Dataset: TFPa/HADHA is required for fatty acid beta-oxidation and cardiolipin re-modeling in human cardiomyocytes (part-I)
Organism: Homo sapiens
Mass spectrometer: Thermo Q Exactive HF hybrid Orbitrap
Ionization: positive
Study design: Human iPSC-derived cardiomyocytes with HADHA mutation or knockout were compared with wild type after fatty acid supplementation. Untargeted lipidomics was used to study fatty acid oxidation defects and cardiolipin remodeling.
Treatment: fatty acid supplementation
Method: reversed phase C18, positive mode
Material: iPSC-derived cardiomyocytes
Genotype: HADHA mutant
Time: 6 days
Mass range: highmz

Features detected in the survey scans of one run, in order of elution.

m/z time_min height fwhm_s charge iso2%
1529.9121 8.81 4.7e4 3 - -
1573.3755 8.81 4.7e4 5 - -
1536.8650 8.81 4.6e4 5 - -
1525.3877 8.81 4.5e4 3 - -
1630.3390 8.81 4.5e4 3 2 -
1527.9094 8.81 4.4e4 5 - -
1583.8540 8.81 4.3e4 2 2 -
1673.8144 8.81 4.3e4 4 1 93
1587.3819 8.81 4.3e4 5 2 -
1678.8060 8.81 4.1e4 4 - -
1505.8728 8.81 4.0e4 3 1 -
1382.3991 8.81 3.8e4 3 1 -
1474.3995 8.81 3.8e4 5 - -
1484.3903 8.81 3.8e4 3 1 -
1632.3331 8.81 3.7e4 4 - -
1495.3785 8.81 3.6e4 3 1 -
1684.8426 8.81 3.5e4 4 - -
1688.7857 8.81 3.4e4 3 1 -
1735.7898 8.81 3.2e4 4 - -
1478.9176 8.82 3.3e5 4 2 -
1502.0053 8.82 1.1e5 8 1 -
1548.3719 8.82 1.0e5 4 1 -
1487.4030 8.82 1.0e5 4 2 -
1615.8617 8.82 7.2e4 4 1 79
1551.3847 8.82 6.6e4 4 2 -
1465.4153 8.82 5.6e4 4 2 -
1619.8563 8.82 5.3e4 3 1 65
1525.8711 8.82 5.1e4 5 - -
1619.3307 8.82 4.6e4 3 1 -
1589.3504 8.82 4.3e4 2 - -
1499.8776 8.82 3.5e4 3 - -
1645.8114 8.82 3.2e4 4 1 -
1527.3808 8.82 3.1e4 3 - -
1519.8795 8.82 1.4e5 3 2 -
1603.8551 8.82 7.0e4 4 - -
1628.8191 8.82 4.3e4 3 - -
1566.8479 8.82 3.2e4 3 - -
1476.4119 8.83 8.2e4 4 - -
1664.7829 8.83 5.6e4 4 - -
1625.8855 8.83 5.5e4 3 - -
